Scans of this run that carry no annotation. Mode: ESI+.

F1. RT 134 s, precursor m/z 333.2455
abundant (>25%): 91.0482 120.0164 124.0498 137.0566 137.0761 138.0633 167.0693 168.0701 179.0428 202.0637 202.8508 214.0569 231.1750 254.1239 259.1283 267.0645 275.1270 325.1867

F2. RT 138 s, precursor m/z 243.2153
abundant (>25%): 129.0637 144.0131 168.0630 174.1114 184.0021 197.1243 198.1370 199.0849 205.1469 207.0694 211.1293 221.0916 241.1056
less abundant (5-25%): 154.0488 155.1399 162.0557 183.1555 241.1581

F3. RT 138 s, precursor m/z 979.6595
abundant (>25%): 501.1532 502.1623
less abundant (5-25%): 143.0310 200.8350 210.0811 251.1412 280.1263 334.9648 490.0804 494.3536 498.1254 500.8751 501.2526 506.1918 518.1202 850.5386 884.9849 917.8830

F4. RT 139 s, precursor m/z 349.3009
abundant (>25%): 98.0866 121.0255 124.8378 125.0557 129.0637 135.0428 139.0356 148.1133 153.0519 154.0604 170.0605 185.0830 255.0826 267.1131 268.1124 274.0881 282.0613 283.0279

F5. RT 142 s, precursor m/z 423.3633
abundant (>25%): 130.8741 134.0574 145.0419 182.0963 183.0653 208.0530 239.1203 280.1566 313.1120 316.0907 350.7071 357.2188 361.0634 376.1023 405.2160 417.2605 421.2165 421.2654

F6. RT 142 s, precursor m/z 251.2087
abundant (>25%): 113.9627 128.0554 149.0861 149.9182 157.0893 164.9207 176.1208 193.0780 203.0408 205.1586 207.0955 207.1299 209.0559 232.1200 235.0882
less abundant (5-25%): 204.1396

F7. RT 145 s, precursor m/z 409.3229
abundant (>25%): 115.0463 190.0319 226.0363 250.0670 261.1530 264.1262 265.1199 277.0575 284.0396 321.1479 323.0692 339.2391 340.9821 362.1222 364.2040 365.1007 369.0655 406.4901

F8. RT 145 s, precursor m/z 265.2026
abundant (>25%): 123.1184 151.1875 154.9392 165.1556 181.1199 187.0048 195.0958 205.0842 211.1234 227.0275 246.8991 249.1145

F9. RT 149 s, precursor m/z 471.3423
abundant (>25%): 127.0419 129.0933 147.0764 151.0386 243.0905 244.1247 244.1962 258.1076 278.1188 283.1387 307.2213 315.1363 340.1492 371.0681 383.2518 415.0726 469.1439 469.1783

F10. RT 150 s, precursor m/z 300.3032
abundant (>25%): 102.0900 107.0462 111.0837 162.0965 184.1292 187.1222 193.1328 216.1201 226.9410 240.1368 241.0504 241.0782 250.1461 257.2493 259.0836 270.0450 278.1620 298.1447

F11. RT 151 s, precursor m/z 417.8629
abundant (>25%): 129.0994 138.0536 186.0322 187.1031 189.2266 203.0635 249.1118 298.1516 334.1755 345.1214 385.7097 408.7162 412.8827 413.2058 413.4578 413.9621
less abundant (5-25%): 279.1118 398.2368

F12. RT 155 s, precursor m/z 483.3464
abundant (>25%): 110.9703 115.0847 133.0338 135.0750 138.0607 139.0398 161.0087 167.0339 181.0931 267.1486 282.0744 299.1276 339.1950 399.7384 413.3669 423.1536 440.2437 476.8371

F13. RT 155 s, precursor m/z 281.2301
abundant (>25%): 121.0977 156.0657 157.0416 159.0127 173.0549 174.9684 185.0399 196.1282 228.9925 235.1335 239.1260 245.1419 250.0827 251.0875 259.1727 268.7315 271.9279 279.1225

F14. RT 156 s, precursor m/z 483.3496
abundant (>25%): 107.0419 115.0335 137.0543 153.1241 165.0662 175.0843 217.0248 224.8204 251.1128 273.1138 279.9032 299.0727 315.1167 315.1384 455.1092 469.5742 472.2989 480.8998

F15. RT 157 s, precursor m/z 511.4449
abundant (>25%): 115.0335 152.0058 163.0705 175.0632 207.0265 209.0556 213.0708 219.1933 238.0350 254.0697 294.0834 296.3501 317.1418 319.2324 422.1761 442.6562 491.2925 498.1080

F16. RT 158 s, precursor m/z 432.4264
abundant (>25%): 166.9533 169.1200 177.1120 218.1050 242.1142 245.1423 265.0717 265.1203 265.1754 271.0955 285.2788 296.1621 330.0633 355.1554 399.7829 403.1158 415.2576 430.2196

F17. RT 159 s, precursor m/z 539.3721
abundant (>25%): 120.0775 131.0495 140.0414 149.9986 207.1014 279.0887 336.1792 347.1650 357.2436 361.0862 375.1422 401.0891 451.6527 474.1827 489.9975 498.5123 507.5142 513.6874

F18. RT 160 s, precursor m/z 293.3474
abundant (>25%): 102.0898 115.0337 123.1190 142.1200 147.0788 160.1319 161.0565 198.7625 207.0526 223.0610 224.1470 235.0957 236.9959 251.0250 263.0606 274.0668 274.2211 277.1176

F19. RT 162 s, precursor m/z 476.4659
abundant (>25%): 133.0808 459.2825 460.2866
less abundant (5-25%): 120.0752 123.0412 136.8571 161.1250 207.0667 260.9378 265.1622 302.0914 323.1660 335.1799 353.0396 370.0067 420.1509 442.3551 459.3318

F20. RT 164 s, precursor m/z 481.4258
abundant (>25%): 151.0384 190.9685 199.0681 219.0608 236.0774 245.0766 250.0136 252.1039 253.1349 267.1683 313.1257 315.1253 363.7448 391.1223 393.1305 398.1450 464.1786 469.7339

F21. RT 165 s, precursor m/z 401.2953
abundant (>25%): 150.9846 158.9902 168.0812 191.0675 226.0932 279.1581 281.1330 299.1312 319.1223 320.0934 322.0972 341.1036 353.0769 356.0969 357.1189 386.0923 399.1535 399.1828

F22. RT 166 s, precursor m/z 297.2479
abundant (>25%): 103.0732 104.0614 107.0481 123.0743 137.1319 143.0858 187.0349 193.1387 211.0708 212.0769 215.0423 216.1232 239.1109 241.0797 249.0488 258.0786 279.1348 295.1455

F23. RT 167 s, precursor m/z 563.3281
abundant (>25%): 91.0520 137.0692 163.0657 201.1259 203.0636 206.9639 300.1271 365.0872 381.1163 410.8875 435.1161 472.0922 479.6884 503.2869 525.3293 544.2870 545.1833 561.7306

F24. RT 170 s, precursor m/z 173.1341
abundant (>25%): 106.0603 119.0896 122.1007 129.9765 130.0400 131.0905 131.9256 133.9192 145.0564 154.0590 155.0931 157.9984 163.9767 167.9911 171.0638
less abundant (5-25%): 97.1352

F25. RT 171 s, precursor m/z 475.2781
abundant (>25%): 169.1017 200.9027 210.9125 225.0860 253.1380 255.0793 263.1198 279.1367 281.0162 297.1494 358.9977 386.1744 412.0371 421.1260 423.1865 454.9776 460.0167 473.1765

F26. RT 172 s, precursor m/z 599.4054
abundant (>25%): 128.9597 143.1143 159.0755 182.0773 197.1216 235.0787 239.0646 243.0374 251.1065 281.1396 305.1457 352.1838 353.2114 367.1339 399.0944 478.0634 571.1298 596.6496

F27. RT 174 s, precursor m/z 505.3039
abundant (>25%): 122.9001 131.0449 153.0603 181.0533 186.0051 224.0159 235.0394 240.0905 308.0869 327.0878 351.0650 360.0735 374.8724 398.1297 400.0576 432.0956 438.2054 490.3499

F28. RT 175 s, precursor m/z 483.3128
abundant (>25%): 181.0473
less abundant (5-25%): 95.0461 110.0731 125.0759 127.0710 182.0539 231.0641 232.0685 254.1494 283.0711 313.0860 323.2379 325.0899 343.1024 370.1870 372.9870 380.0836 449.1401

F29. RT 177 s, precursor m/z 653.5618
abundant (>25%): 153.0382 161.2009 184.0995 196.0367 225.0893 250.0045 264.9875 273.8348 285.1209 289.2990 301.0999 381.1123 521.7053 580.1727 587.1189 597.0540 635.5847 650.3373

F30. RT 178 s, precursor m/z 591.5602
abundant (>25%): 133.0817 177.1108 219.1140 221.1484 307.1584 309.2018 327.1920 353.2055 367.0084 371.0487 373.0867 386.9728 475.8997 507.6527 521.8867 532.9543 547.3157 589.0003

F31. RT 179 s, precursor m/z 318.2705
abundant (>25%): 109.0607 144.0705 150.9113 160.1818 166.9635 177.0485 181.0505 209.0040 230.9602 233.1760 253.0623 261.1340 272.2137 284.0500 286.0589 307.1793 312.0529 316.2250

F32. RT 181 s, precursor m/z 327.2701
abundant (>25%): 111.0480 129.0186 129.0661 137.0560 160.0735 174.0565 187.0839 192.0618 264.0844 268.2646 273.0811 285.2833 286.2880 295.1280 301.1377 314.0703 323.3092 325.1990

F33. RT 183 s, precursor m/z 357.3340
abundant (>25%): 78.0523 103.0934 137.0691 138.0726 143.0882 171.1287 202.1090 227.1747 250.1555 274.1377 275.0543 285.1073 300.0234 300.9202 307.1967 318.6890 355.1880 355.2026

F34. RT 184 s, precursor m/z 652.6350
abundant (>25%): 114.0242 141.1005 226.1291 232.0864 254.9014 263.1377 277.0079 283.1919 353.1293 364.0409 377.1754 393.1951 460.7085 539.5939 569.1108 615.2373 636.4086 643.6709

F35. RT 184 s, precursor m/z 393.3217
abundant (>25%): 137.0480 154.0563 183.0290 207.1354 226.0573 229.0740 297.0905 309.1142 321.1730 323.0944 327.1234 346.0976 351.1168 353.1816 371.1519 374.0980 375.1609 383.7579

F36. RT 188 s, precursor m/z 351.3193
abundant (>25%): 138.0585 148.0286 210.1144 213.1000 217.0482 232.1289 237.0906 254.1427 268.0863 275.0740 277.1405 298.1685 310.0912 319.1010 319.1721 331.1122 349.1212 349.1758

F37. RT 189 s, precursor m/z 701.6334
abundant (>25%): 98.0550 129.0954 177.0487 251.0625 267.1033 290.1013 304.9895 402.1573 415.1938 419.1889 431.1360 487.1074 513.1233 564.0195 577.2426 638.5472 669.3037 674.2598

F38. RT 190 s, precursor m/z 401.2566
abundant (>25%): 111.0817 123.0390 199.0656 205.0476 209.0428 210.1103 211.0934 227.0580 239.0743 274.1413 297.0705 315.1012 340.1164 356.1013 356.1299 371.1526 373.2133 386.2808

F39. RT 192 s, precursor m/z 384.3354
abundant (>25%): 95.0848 99.9557 166.0956 178.0403 205.1242 213.0477 219.1817 221.0444 243.0468 247.0650 292.0704 319.1126 344.0979 353.0952 373.2141 373.7171 382.1842 382.2302

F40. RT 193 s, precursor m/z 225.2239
abundant (>25%): 101.9450 137.1016 143.9965 157.1765 160.0911 169.0603 169.1147 181.0424 181.1174 201.0100 207.0237 207.0781 207.1357 208.1418 209.0845 209.1133 210.9935
less abundant (5-25%): 190.9988

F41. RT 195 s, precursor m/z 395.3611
abundant (>25%): 144.0730 151.0703 188.0966 210.1156 218.1021 225.0714 254.1350 320.6779 330.0923 331.1813 340.2189 351.1852 352.2253 372.0959 380.2077 380.7006 384.2362 384.7343

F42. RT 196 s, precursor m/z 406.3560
abundant (>25%): 230.1446 232.1275 237.0050 295.0742 345.1288 380.4483 391.2172 395.2241 404.2081
less abundant (5-25%): 181.0640 188.0978 221.0417 347.1464 349.2591 358.9755 369.2075 373.1830 395.7250

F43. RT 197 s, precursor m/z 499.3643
abundant (>25%): 151.0508 169.0451 173.0892 207.0583 211.9891 240.8403 241.9316 242.1173 270.0939 295.0788 406.1898 427.1874 444.1903 453.6846 471.7635 481.1448 496.1844 497.1960

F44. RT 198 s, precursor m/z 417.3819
abundant (>25%): 118.0734 133.0863 134.0860 166.0838 199.1291 201.1175 210.1166 232.1273 252.1613 276.1594 324.8929 370.1527 386.0969 395.2289 406.7711 407.2435 415.2018 415.2512

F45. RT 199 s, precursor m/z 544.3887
abundant (>25%): 181.0477 343.1021
less abundant (5-25%): 76.9034 95.0345 125.0537 153.0497 154.0739 167.0725 185.0763 228.1357 233.1125 244.9681 344.1031 367.1880 375.0498 445.1095 460.5384 501.1689

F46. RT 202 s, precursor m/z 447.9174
abundant (>25%): 221.1375 254.1344 428.2641 439.2500 439.7498
less abundant (5-25%): 174.0748 188.0950 232.1236 276.1591 295.6828 298.1667 303.1160 309.1948 330.3452 352.8715 366.1512 395.3590 446.2642

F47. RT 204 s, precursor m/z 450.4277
abundant (>25%): 133.0842 146.0838 177.1099 178.1095 199.1217 221.1366 243.1465 251.1258 265.1582 309.2007 397.2606 406.7596 412.1508 413.1492 428.2904 433.6645 445.7602 448.2717

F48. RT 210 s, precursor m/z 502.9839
abundant (>25%): 111.0773 133.0852 189.1307 199.1243 214.0946 221.1367 230.1625 232.1247 265.1720 276.1562 287.1840 298.1754 365.2037 408.1128 422.9331 481.1096 495.9258 499.2725

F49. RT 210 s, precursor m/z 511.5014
abundant (>25%): 133.0835 177.1202 192.8761 216.1404 232.1259 266.9246 309.1969 331.1739 340.2003 417.1789 451.2549 471.0720 476.2513 477.1462 494.2921 503.2909 505.7969 508.4644

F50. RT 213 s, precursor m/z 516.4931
abundant (>25%): 102.0637 117.0873 125.0581 161.0721 177.1070 199.1188 221.1348 222.1443 239.0526 243.1498 252.1611 273.1141 287.1756 302.7179 375.7397 429.1473 480.0325 513.8090

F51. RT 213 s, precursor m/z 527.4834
abundant (>25%): 133.0851 169.0889 210.1128 254.1389 255.1463 295.6829 311.1855 339.7162 426.1558 461.0806 481.1580 482.7436 505.3109 505.7896 506.5417 524.8244 525.2814 525.3138

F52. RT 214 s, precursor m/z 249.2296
abundant (>25%): 81.0229 103.0531 115.9554 116.0518 118.8791 123.9125 126.9656 158.1135 160.1290 160.9989 170.0892 176.1182 204.0771 209.0530 210.0843 238.0415

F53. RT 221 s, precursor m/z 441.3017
abundant (>25%): 144.0752 174.0694 188.1008 231.7560 233.0655 233.0822 236.1232 265.1328 267.1552 311.2131 324.2182 353.2226 393.1855 427.0922 428.5203 438.2416 438.8947 439.2132

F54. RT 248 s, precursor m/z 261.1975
abundant (>25%): 95.1296 101.9069 142.0975 148.1062 157.8209 171.0950 184.8590 189.9280 201.9931 206.1460 214.7533 227.0849 227.1629 232.0776 254.1018 258.8434 259.0804 261.1953

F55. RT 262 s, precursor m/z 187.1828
abundant (>25%): 144.9891 145.0969 145.9274 146.9652 156.9719 158.1458 169.0733 185.1132

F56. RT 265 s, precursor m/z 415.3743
abundant (>25%): 95.1003 124.9445 133.0860 146.1005 153.0897 168.0966 216.0321 227.1282 228.0962 233.0726 245.1327 279.0882 361.2520 366.3642 373.1633 397.2226 409.1423 413.1285

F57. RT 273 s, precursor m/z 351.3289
abundant (>25%): 95.0848 104.9870 135.0751 148.0745 160.1615 207.9609 222.0425 263.1054 282.9241 293.8754 308.9253 310.8798 313.2314 319.0654 340.2552 344.7108 349.1967 349.2238

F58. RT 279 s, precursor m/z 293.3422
abundant (>25%): 122.9816 125.0935 126.0367 136.9898 149.1321 160.1326 161.1275 193.0612 199.7733 211.0686 211.1033 265.2301 273.2256 275.2125 278.1781 282.1682 286.1428 291.1630

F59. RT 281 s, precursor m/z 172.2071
abundant (>25%): 104.0674 115.0331 128.1002 128.1160 130.0035 130.0648 132.0007 142.1281 154.1155 154.9615
less abundant (5-25%): 116.0988

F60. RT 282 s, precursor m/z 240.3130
abundant (>25%): 106.1114 112.0673 117.0872 134.8649 157.0169 171.0636 183.1745 184.1669 191.1309 195.0404 198.9475 199.1103 200.0210 207.0267 208.1074 217.1157 221.1096 226.1382

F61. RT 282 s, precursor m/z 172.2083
abundant (>25%): 115.9896 125.1314 128.1048 128.9598 128.9824 129.9968 134.9365 143.9893 144.0801 155.1053 156.0609 158.1159 160.0433 167.9755 169.9464 170.1124
less abundant (5-25%): 154.0910

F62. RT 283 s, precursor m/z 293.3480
abundant (>25%): 114.0774 140.1049 145.0970 147.1125 160.1333 161.1301 171.1377 180.9943 183.1018 204.0939 211.0832 247.1089 265.1266 265.1752 273.2135 274.2299
less abundant (5-25%): 246.9931

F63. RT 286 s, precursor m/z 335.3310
abundant (>25%): 93.0662 153.0012 164.9191 211.1758 220.1314 239.0957 274.0851 275.1931 277.1451 277.1805 279.2282 290.0203 291.0174 293.2007 301.2103 304.1390 333.1578 333.1977

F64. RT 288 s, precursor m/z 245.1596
abundant (>25%): 134.9528 143.0098 175.1478 200.1029 207.1615 228.0635 228.1507 243.0471 243.1030 243.1681

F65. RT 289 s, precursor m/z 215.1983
abundant (>25%): 105.0517 113.0172 134.9828 135.8534 158.9953 159.0656 170.0839 171.0845 174.9949 183.0884 193.0697 195.9558 196.0895 199.1075 200.0070 213.0972 213.1253
less abundant (5-25%): 187.1248

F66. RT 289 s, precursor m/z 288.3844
abundant (>25%): 84.9856 103.0732 106.0777 138.1779 144.0968 145.9828 147.9536 153.0159 185.1051 188.1851 192.1749 227.1507 233.1943 259.0834 274.0290 286.2878

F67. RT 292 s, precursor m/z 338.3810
abundant (>25%): 144.1256 144.8838 173.0919 177.8972 195.0628 195.0906 221.0977 237.0785 239.0003 239.0834 254.2445 261.8968 265.9569 274.9324 277.2103 278.8659 285.1075 336.2337

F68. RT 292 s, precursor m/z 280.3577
abundant (>25%): 98.9874 124.9402 136.8922 137.0925 148.0481 171.1522 223.1263 248.2238 248.2458 250.2558 251.0754 251.2457 278.1653 278.2516

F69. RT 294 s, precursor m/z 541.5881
abundant (>25%): 133.0801 215.1298 255.0957 277.1723 286.1199 461.9915 472.3259 481.8963 492.2776 501.4809 510.0053 519.0095 523.3339 523.3847 528.7053 536.4518 539.2224 539.7752

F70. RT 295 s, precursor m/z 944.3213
abundant (>25%): 144.0850 148.9598 241.1214 275.1667 335.0346 500.9505 580.2303 752.8972 798.6534 801.2985 896.2749 898.7010 903.0967 905.1728 908.8642 919.8690 934.3854 941.5092

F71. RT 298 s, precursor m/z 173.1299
abundant (>25%): 81.0156 106.9842 125.1357 155.0952 156.0283 158.1181 167.9443 171.0321 171.0529

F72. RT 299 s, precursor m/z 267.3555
abundant (>25%): 111.1149 161.1298 183.0261 185.0019 249.1456 265.1521

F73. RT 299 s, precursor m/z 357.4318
abundant (>25%): 213.1842 254.2489 255.2543 288.9197 291.2038 339.2209 341.2400 342.2274 355.2076 355.2528
less abundant (5-25%): 135.1145 219.8774 247.0618 295.8777 299.9612 316.0974 317.1702 339.2539

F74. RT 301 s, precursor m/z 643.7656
abundant (>25%): 221.1272 227.1206 243.1088 265.1459 277.1570 301.1571 335.1798 359.2164 378.2002 406.2296 413.9985 442.2629 512.5959 583.3395 601.9984 609.3221 628.3060 641.9102

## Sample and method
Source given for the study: Homo sapiens
MS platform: maXis
Study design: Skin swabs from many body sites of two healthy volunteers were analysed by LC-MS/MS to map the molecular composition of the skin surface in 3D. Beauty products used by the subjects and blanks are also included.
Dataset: 3D molecular analysis of skin surface -man -Woman. MS/MS Data
